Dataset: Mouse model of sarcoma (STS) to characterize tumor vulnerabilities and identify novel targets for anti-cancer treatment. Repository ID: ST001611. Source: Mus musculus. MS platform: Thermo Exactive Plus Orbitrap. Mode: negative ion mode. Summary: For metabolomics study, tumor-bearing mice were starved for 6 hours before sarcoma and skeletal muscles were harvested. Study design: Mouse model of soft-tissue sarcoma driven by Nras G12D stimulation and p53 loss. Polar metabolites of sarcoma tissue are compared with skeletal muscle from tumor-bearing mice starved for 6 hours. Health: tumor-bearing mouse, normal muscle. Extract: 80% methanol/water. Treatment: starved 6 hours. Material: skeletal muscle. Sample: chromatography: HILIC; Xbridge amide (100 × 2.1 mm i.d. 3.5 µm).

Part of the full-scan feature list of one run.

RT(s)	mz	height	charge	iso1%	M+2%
452	172.958	1.2e4	-	-	-
453	228.081	1.8e5	1	12	-
453	324.051	1.4e5	-	-	-
453	157.014	1.3e5	-	-	-
453	259.130	9.9e4	1	15	-
453	309.110	8.3e4	1	17	-
453	382.022	6.8e4	-	-	-
453	260.071	5.6e4	-	-	-
453	177.041	5.6e4	-	-	-
453	230.982	5.0e4	-	-	-
453	258.073	5.0e4	-	-	-
453	243.062	4.9e4	-	-	-
453	127.014	4.0e4	-	-	-
453	335.067	3.4e4	-	-	-
453	339.010	3.2e4	-	-	-
453	254.991	2.4e4	-	-	-
453	142.975	2.3e4	-	-	-
453	158.127	1.9e4	-	-	-
453	328.637	1.7e4	-	-	-
453	188.972	1.7e4	-	-	-
453	338.998	1.7e4	-	-	-
453	181.986	1.6e4	-	-	-
454	159.015	2.1e5	1	15	13
454	386.034	9.3e4	-	-	-
454	138.971	8.4e4	-	-	-
454	166.984	7.5e4	-	-	-
454	215.005	4.2e4	-	-	-
454	455.097	4.2e4	-	-	-
454	202.083	4.2e4	-	-	-
454	151.038	3.9e4	-	-	-
454	284.268	3.2e4	-	-	-
454	360.035	3.0e4	-	-	-
454	163.025	2.5e4	-	-	-
454	288.056	2.2e4	-	-	-
454	241.217	2.1e4	-	-	-
455	604.070	3.4e5	-	-	-
455	368.038	2.7e5	-	-	-
455	428.046	1.9e5	-	-	-
455	152.002	1.9e5	-	-	-
455	213.017	1.7e5	-	-	-
455	574.060	1.4e5	-	-	-
455	480.077	1.3e5	-	-	-
455	563.125	9.8e4	-	-	-
455	178.054	8.2e4	-	-	-
455	278.529	5.3e4	-	-	-
455	231.099	4.1e4	-	-	-
455	150.980	4.0e4	-	-	-
455	232.094	4.0e4	-	-	-
455	792.580	2.6e4	-	-	-
455	131.046	2.0e4	-	-	-
457	367.065	3.1e5	-	-	-
457	253.050	2.2e5	-	-	-
457	253.009	1.9e5	-	-	-
457	252.997	1.5e5	-	-	-
457	296.021	1.4e5	-	-	-
457	245.114	1.4e5	-	-	-
457	271.057	1.2e5	-	-	-
457	253.093	9.7e4	-	-	-
457	336.051	9.6e4	-	-	-
457	328.995	7.5e4	-	-	-
457	546.064	7.0e4	-	-	-
457	227.202	6.5e4	-	-	-
457	212.981	6.5e4	-	-	-
457	248.957	6.3e4	-	-	-
457	281.058	6.1e4	-	-	-
457	346.269	6.0e4	-	-	-
457	256.023	2.7e4	-	-	-
458	289.068	2.4e5	-	-	-
458	365.049	2.3e5	-	-	-
458	193.035	2.2e5	-	-	-
458	249.055	1.7e5	-	-	-
458	152.996	1.6e5	-	-	-
458	119.017	1.5e5	-	-	-
458	205.083	1.4e5	-	-	-
458	340.042	1.3e5	-	-	-
458	352.045	1.1e5	-	-	-
458	359.016	1.1e5	-	-	-
458	111.020	9.9e4	-	-	-
458	494.047	9.7e4	-	-	-
458	671.158	9.0e4	-	-	-
458	459.066	7.3e4	-	-	-
458	242.991	6.6e4	-	-	-
458	175.072	6.2e4	-	-	-
459	613.163	2.7e5	-	-	-
459	244.014	2.6e5	-	-	-
459	496.108	2.4e5	-	-	-
459	431.091	2.3e5	-	-	-
459	147.043	2.2e5	-	-	-
459	399.010	2.1e5	-	-	-
459	254.078	1.5e5	-	-	-
459	564.091	1.5e5	-	-	-
459	288.120	1.5e5	-	-	-
459	502.038	9.8e4	-	-	-
459	474.059	7.8e4	-	-	-
459	223.046	4.3e4	-	-	-
459	116.035	4.0e4	-	-	-
460	427.006	3.3e5	-	-	-
460	108.012	3.2e5	-	-	-
460	401.025	2.0e5	-	-	-
460	566.124	1.9e5	-	-	-
